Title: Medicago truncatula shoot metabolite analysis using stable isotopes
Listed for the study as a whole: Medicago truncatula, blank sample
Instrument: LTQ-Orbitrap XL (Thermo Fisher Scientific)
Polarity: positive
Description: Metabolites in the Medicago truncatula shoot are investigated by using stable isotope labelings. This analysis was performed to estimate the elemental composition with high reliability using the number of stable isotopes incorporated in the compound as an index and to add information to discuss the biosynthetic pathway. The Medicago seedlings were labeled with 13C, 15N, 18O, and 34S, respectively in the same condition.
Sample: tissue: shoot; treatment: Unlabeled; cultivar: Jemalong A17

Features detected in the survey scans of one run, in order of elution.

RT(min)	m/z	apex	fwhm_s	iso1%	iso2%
8.04	308.091	4.4e5	21	10	5
8.07	282.155	5.7e5	23	12	-
8.07	254.124	2.6e5	19	8	-
8.07	259.079	1.4e5	23	-	-
8.27	118.086	4.7e5	38	-	-
8.27	332.134	3.3e5	31	16	-
8.30	218.981	1.2e5	33	-	-
8.33	270.155	1.2e5	33	13	-
8.40	192.050	1.3e5	25	10	-
8.43	118.086	7.4e5	10	-	-
8.43	217.068	1.5e5	35	7	-
8.49	368.156	1.4e5	27	15	-
8.56	307.084	1.3e5	74	21	-
8.59	340.124	4.2e5	28	13	-
8.72	188.971	1.3e5	26	-	-
8.90	195.088	5.6e5	84	-	-
8.97	146.093	2.3e5	10	6	-
8.97	130.086	2.2e5	36	10	-
8.97	287.208	1.4e5	18	12	-
9.00	662.215	1.3e5	26	27	-
9.03	133.032	2.1e5	9	-	-
9.06	136.062	3.4e5	10	7	4
9.06	231.207	1.5e5	14	13	-
9.09	254.124	2.9e5	12	10	-
9.09	259.079	1.6e5	12	-	-
9.09	237.097	1.5e5	10	-	-
9.09	308.091	1.3e5	12	-	-
9.12	282.155	3.0e5	32	12	-
9.19	238.075	4.7e5	9	8	-
9.31	171.149	3.9e5	120	-	-
9.31	125.986	2.9e5	111	-	-
9.31	217.130	1.2e5	26	9	-
9.34	283.114	7.6e5	13	9	-
9.34	288.069	2.5e5	13	9	-
9.34	266.087	2.3e5	13	10	-
9.34	311.145	2.3e5	13	14	-
9.42	222.061	4.8e5	11	8	-
9.42	227.016	1.2e5	13	-	-
9.45	175.119	1.5e5	11	-	-
9.45	186.956	1.2e5	34	-	-
